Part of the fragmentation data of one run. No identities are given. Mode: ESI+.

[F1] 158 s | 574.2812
84.0422 : 139
132.0746 : 368
152.0539 : 280
197.1288 : 187
203.1040 : 171
203.1363 : 133
209.0506 : 253
212.0997 : 128
213.0855 : 112
215.1404 : 140
226.0823 : 728
240.0944 : 154
243.1080 : 999
244.1027 : 167
296.0854 : 191
309.1211 : 159
338.0970 : 238
354.1427 : 116
355.1156 : 158
356.1216 : 139
372.1508 : 547
485.2459 : 157

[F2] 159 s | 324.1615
110.0718 : 72
120.0797 : 167
141.1009 : 48
148.1225 : 43
175.1192 : 100
183.1288 : 69
183.1534 : 83
184.1224 : 80
185.0911 : 55
200.1523 : 90
211.1258 : 58
213.0855 : 210
213.1255 : 241
226.1268 : 46
229.1579 : 88
237.0968 : 51
254.1191 : 82
255.1197 : 87
271.1444 : 46
272.1371 : 999
273.1373 : 162
274.1493 : 45

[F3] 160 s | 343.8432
83.0614 : 37
84.0424 : 38
84.0804 : 194
110.0705 : 999
111.0734 : 69
120.0792 : 138
129.1012 : 165
130.0853 : 125
147.1113 : 209
155.0910 : 80
181.1004 : 41
217.1316 : 146
226.1517 : 115
239.1375 : 39
240.1290 : 57
244.1655 : 379
245.1255 : 44
248.1488 : 63
249.1290 : 54
266.1608 : 121
313.1844 : 49
341.1804 : 142

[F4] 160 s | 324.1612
84.0794 : 32
120.0808 : 78
174.1341 : 36
178.0883 : 40
183.1228 : 71
183.1513 : 54
199.0736 : 41
200.1489 : 194
201.1547 : 31
210.0874 : 33
213.0872 : 106
213.1196 : 54
227.1143 : 45
229.1550 : 73
230.1112 : 54
244.1371 : 36
245.1445 : 42
255.1073 : 48
271.1521 : 49
272.1342 : 999
273.1355 : 127

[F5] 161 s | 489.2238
140.0665 : 133
147.1126 : 135
158.0810 : 107
168.0631 : 224
171.0738 : 110
185.0909 : 144
186.0903 : 77
199.0677 : 117
203.0994 : 999
217.0792 : 100
227.0658 : 93
229.1515 : 196
231.0950 : 468
245.0749 : 268
262.1371 : 271
318.1264 : 648
319.1260 : 101
346.1212 : 122
358.1528 : 117
372.1861 : 79
373.1704 : 167
390.1956 : 216

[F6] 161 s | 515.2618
110.0691 : 557
129.1010 : 471
130.0837 : 140
147.0730 : 191
147.1107 : 138
165.0553 : 105
187.1089 : 127
215.1403 : 199
217.1354 : 108
226.1578 : 180
241.0774 : 170
244.1664 : 999
245.1637 : 138
258.0999 : 126
276.1245 : 160
329.1856 : 157
346.1205 : 124
348.1888 : 130
364.1708 : 108
368.2084 : 126
495.2128 : 127
515.2684 : 297

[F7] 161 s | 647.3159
86.0605 : 64
114.0883 : 54
129.1049 : 150
175.1180 : 97
189.0855 : 66
227.1116 : 72
229.1486 : 97
244.1354 : 200
245.1165 : 59
245.1428 : 61
255.1073 : 99
272.1331 : 290
310.1472 : 69
361.1189 : 59
453.1960 : 55
470.2563 : 57
556.3142 : 63
566.2941 : 217
583.3140 : 999
584.3190 : 209
585.3281 : 80
647.3110 : 742

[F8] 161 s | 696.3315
110.0680 : 309
129.1081 : 83
136.0616 : 81
155.0767 : 71
181.1039 : 74
185.0903 : 86
189.0880 : 72
244.1268 : 625
253.0899 : 210
266.1521 : 97
282.1493 : 93
322.1168 : 154
340.1230 : 218
373.1674 : 89
407.2020 : 83
425.2166 : 187
435.1995 : 253
436.2018 : 115
453.2081 : 207
454.2029 : 145
455.1945 : 77
696.3275 : 999

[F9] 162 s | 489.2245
86.0576 : 61
140.0698 : 104
143.0803 : 127
143.1164 : 66
171.0754 : 203
182.0448 : 113
185.0929 : 123
203.1011 : 672
204.1012 : 62
205.0812 : 94
213.0869 : 70
217.0800 : 71
227.0649 : 108
229.1553 : 251
231.0963 : 321
245.0762 : 163
262.1406 : 137
318.1286 : 999
319.1333 : 206
358.1562 : 122
373.1736 : 176
390.1965 : 136

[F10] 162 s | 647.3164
166.0634 : 80
211.1386 : 79
217.1191 : 215
227.1131 : 109
229.1546 : 164
244.1337 : 221
246.0437 : 70
255.1077 : 192
256.1073 : 102
259.1019 : 97
272.1341 : 253
295.0872 : 74
330.2009 : 77
408.1711 : 73
470.2262 : 78
511.2849 : 93
543.2060 : 92
565.3027 : 73
566.3030 : 279
583.3182 : 999
584.3168 : 134
647.3189 : 996

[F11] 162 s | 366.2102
84.0435 : 86
84.0801 : 134
110.0700 : 999
116.0353 : 51
129.1014 : 59
130.0496 : 73
138.0625 : 124
139.0276 : 50
161.1065 : 74
162.0790 : 50
178.1307 : 944
179.1362 : 74
182.1026 : 74
185.0685 : 51
186.0885 : 54
188.1183 : 54
206.1352 : 72
213.1224 : 53
223.1549 : 294
224.1645 : 101
264.1524 : 52
266.1619 : 57

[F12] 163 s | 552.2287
101.0662 : 85
129.1014 : 159
130.0458 : 92
136.0749 : 854
147.0755 : 98
147.1130 : 83
156.0727 : 65
159.0731 : 223
169.0606 : 67
173.0883 : 96
175.1111 : 66
188.0737 : 71
203.1013 : 999
213.1226 : 68
236.1297 : 68
244.1241 : 195
271.1192 : 65
277.1486 : 78
282.1031 : 97
328.1351 : 68
366.1597 : 128
373.1817 : 76

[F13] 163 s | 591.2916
110.0707 : 91
148.0562 : 79
157.0978 : 49
185.0908 : 166
186.0915 : 41
199.1018 : 34
201.1202 : 37
217.0835 : 43
223.1551 : 175
235.0891 : 138
242.1112 : 52
251.1485 : 185
252.1472 : 40
296.1257 : 39
314.1340 : 52
332.1424 : 999
333.1474 : 186
371.1591 : 36
379.2096 : 43
428.1648 : 36
511.2822 : 32
591.2880 : 268

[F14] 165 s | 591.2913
110.0722 : 106
115.0882 : 37
148.0584 : 42
157.0982 : 67
185.0919 : 160
186.0954 : 36
223.1546 : 242
227.0997 : 35
235.0930 : 142
251.1507 : 189
252.1533 : 36
257.1599 : 39
314.1354 : 89
332.1455 : 999
333.1469 : 172
334.1480 : 40
361.2028 : 70
379.2045 : 37
424.7156 : 80
425.2169 : 42
431.2156 : 60
591.2943 : 230

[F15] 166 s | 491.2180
127.0848 : 303
129.0983 : 245
147.0732 : 67
166.0544 : 69
171.0742 : 227
175.0889 : 236
182.0421 : 446
203.0954 : 134
205.0771 : 102
213.0847 : 80
215.1368 : 89
229.1524 : 999
230.1546 : 148
246.0387 : 81
261.0845 : 101
263.0698 : 222
276.1024 : 77
277.0859 : 64
294.1091 : 113
318.1300 : 184
422.2055 : 88
427.2190 : 83

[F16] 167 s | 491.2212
84.0433 : 57
104.0509 : 62
127.0845 : 294
129.1006 : 200
166.0531 : 44
171.0733 : 94
175.0876 : 415
176.0926 : 53
181.0617 : 38
182.0435 : 281
185.0889 : 42
199.0697 : 46
203.0843 : 115
229.1526 : 999
230.1552 : 87
245.0775 : 82
246.0398 : 105
261.0862 : 83
263.0650 : 161
277.0809 : 68
294.1106 : 104
422.2024 : 129

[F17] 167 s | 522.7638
86.0920 : 74
129.1007 : 73
148.0592 : 247
157.0928 : 62
167.0809 : 78
185.0912 : 207
208.0996 : 83
217.0858 : 59
225.1199 : 65
235.0914 : 288
240.1319 : 94
242.1476 : 287
314.1308 : 62
318.1272 : 103
332.1426 : 999
333.1458 : 175
373.1732 : 82
391.7222 : 86
444.2433 : 58
472.2362 : 137
474.2501 : 70
522.7670 : 100

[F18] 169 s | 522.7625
84.0787 : 45
86.0953 : 119
129.1011 : 76
131.1172 : 103
148.0600 : 293
157.0979 : 70
185.0910 : 233
217.0820 : 47
225.1228 : 129
235.0917 : 321
240.1328 : 89
242.1490 : 197
245.0758 : 57
314.1332 : 106
318.1276 : 44
332.1432 : 999
333.1471 : 178
373.1693 : 88
444.2461 : 48
472.2363 : 231
473.2408 : 67
522.7632 : 59

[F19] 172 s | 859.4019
155.0789 : 52
168.0589 : 35
213.1594 : 73
244.0867 : 48
245.1138 : 97
259.0970 : 32
279.1020 : 39
300.1257 : 35
443.1107 : 34
501.2232 : 52
502.2322 : 61
568.2811 : 49
613.2894 : 48
617.2584 : 42
643.3170 : 43
647.2488 : 999
648.2529 : 228
649.2623 : 55
714.3364 : 32
857.3739 : 57
857.4003 : 65
859.4051 : 190

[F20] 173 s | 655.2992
102.0557 : 77
145.0648 : 59
175.0926 : 153
181.0647 : 55
203.0854 : 94
215.1382 : 61
216.1530 : 49
219.0938 : 53
229.1167 : 82
229.1540 : 999
230.1571 : 139
245.1114 : 46
255.1534 : 48
279.0779 : 54
332.1218 : 91
376.1831 : 49
429.1705 : 48
475.1652 : 46
485.2290 : 65
495.1717 : 52
512.2048 : 46
655.2983 : 120

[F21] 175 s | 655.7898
86.0964 : 56
129.1017 : 49
145.0602 : 46
155.0814 : 54
175.0891 : 82
183.1104 : 47
183.1460 : 47
203.0852 : 136
219.0964 : 136
229.1526 : 999
230.1596 : 82
231.1576 : 43
244.1265 : 64
256.0942 : 134
261.0896 : 52
263.1393 : 61
357.1824 : 142
437.1938 : 44
447.1567 : 47
476.1855 : 63
485.2300 : 53
655.7804 : 50

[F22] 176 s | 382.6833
102.0531 : 118
120.0796 : 95
129.1006 : 240
130.0827 : 75
147.1107 : 281
167.0791 : 385
173.1257 : 83
178.0449 : 217
185.0897 : 136
195.0731 : 504
196.0576 : 311
201.1220 : 81
213.0862 : 243
215.1373 : 135
217.1312 : 333
226.1526 : 203
229.1511 : 119
244.1626 : 999
245.1232 : 82
245.1721 : 85
259.0720 : 171
264.1280 : 120

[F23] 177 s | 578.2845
120.0443 : 135
120.0761 : 132
136.0755 : 175
147.0715 : 99
155.0766 : 100
175.1079 : 94
181.0975 : 91
185.0921 : 188
199.0734 : 91
229.1513 : 999
230.1520 : 107
245.0923 : 107
259.0670 : 128
268.1259 : 183
286.1631 : 101
301.0662 : 99
306.1177 : 115
312.1858 : 117
318.1252 : 141
332.1253 : 129
350.1302 : 138
376.1807 : 121

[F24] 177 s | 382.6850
102.0518 : 114
115.0368 : 107
120.0794 : 127
129.1018 : 368
130.0849 : 240
147.1101 : 111
156.0759 : 111
167.0830 : 384
178.0508 : 197
185.0906 : 263
195.0729 : 249
196.0658 : 183
213.0863 : 245
215.1388 : 121
217.1354 : 330
226.1568 : 200
244.1635 : 999
245.1246 : 189
245.1712 : 121
255.1059 : 125
259.0722 : 167
264.1325 : 116

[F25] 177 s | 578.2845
120.0457 : 149
128.0722 : 148
130.0831 : 133
171.0737 : 221
175.1100 : 200
181.0950 : 207
186.0899 : 146
203.1021 : 261
214.0486 : 140
229.1537 : 999
230.1556 : 204
240.1343 : 131
249.0887 : 207
259.0711 : 214
268.1254 : 245
286.1424 : 224
292.1333 : 145
332.1278 : 467
350.1343 : 395
358.1805 : 148
376.1905 : 262
514.2909 : 186

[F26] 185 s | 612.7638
86.0951 : 62
150.0566 : 79
201.1237 : 179
202.0522 : 85
217.0801 : 132
217.1184 : 100
221.0961 : 149
229.1515 : 78
243.1375 : 63
244.0867 : 126
245.0779 : 122
251.1023 : 89
263.1393 : 77
272.1641 : 178
315.1270 : 59
332.1638 : 61
367.2017 : 78
406.2138 : 112
442.2321 : 999
443.2328 : 221
462.1608 : 56
611.2620 : 68

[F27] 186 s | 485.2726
102.0542 : 92
129.1018 : 209
130.0491 : 119
148.0589 : 115
175.0901 : 124
175.1181 : 67
176.0923 : 80
189.0844 : 145
195.1119 : 88
201.1197 : 114
217.0824 : 123
217.1161 : 999
218.1209 : 192
222.1213 : 67
240.1303 : 268
244.1275 : 152
272.1352 : 298
273.1394 : 73
318.1613 : 116
339.2028 : 99
343.1682 : 107
442.2405 : 134

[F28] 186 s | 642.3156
86.0938 : 108
118.0876 : 84
129.1022 : 183
130.0527 : 90
132.0746 : 113
148.0599 : 111
226.1142 : 353
227.1224 : 102
241.0827 : 124
259.0914 : 89
265.1493 : 86
272.1565 : 88
276.1165 : 113
286.1435 : 125
339.1953 : 88
355.1531 : 205
398.1956 : 84
437.2180 : 126
472.2436 : 999
473.2441 : 312
497.2495 : 111
585.2626 : 157

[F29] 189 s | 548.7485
86.0933 : 106
120.0833 : 152
127.0857 : 105
133.0574 : 184
157.0983 : 113
183.1508 : 146
187.1483 : 129
189.0798 : 106
213.0846 : 125
225.1186 : 101
229.1189 : 110
229.1555 : 999
230.1565 : 150
233.1234 : 145
241.0821 : 141
244.1302 : 136
258.1045 : 139
261.1227 : 135
263.1378 : 181
285.0871 : 153
369.1489 : 163
377.1803 : 101

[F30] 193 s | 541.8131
110.0668 : 32
129.0983 : 118
147.0744 : 153
148.0593 : 41
169.1256 : 38
171.1083 : 44
187.1033 : 59
189.0882 : 34
211.1405 : 64
216.0952 : 82
216.1315 : 70
227.1046 : 37
228.1307 : 46
244.1281 : 999
245.1297 : 234
263.1364 : 56
266.1088 : 34
279.0849 : 75
314.1648 : 56
344.1967 : 34
440.2431 : 39
531.2888 : 40

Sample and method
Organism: Mus musculus
MS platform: maXis
Preparation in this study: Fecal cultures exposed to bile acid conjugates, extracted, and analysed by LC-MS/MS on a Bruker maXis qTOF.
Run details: dose: 50 uM; material: fecal culture; treatment: Leu-conjugated bile acid; method: LC-MS maXis
Data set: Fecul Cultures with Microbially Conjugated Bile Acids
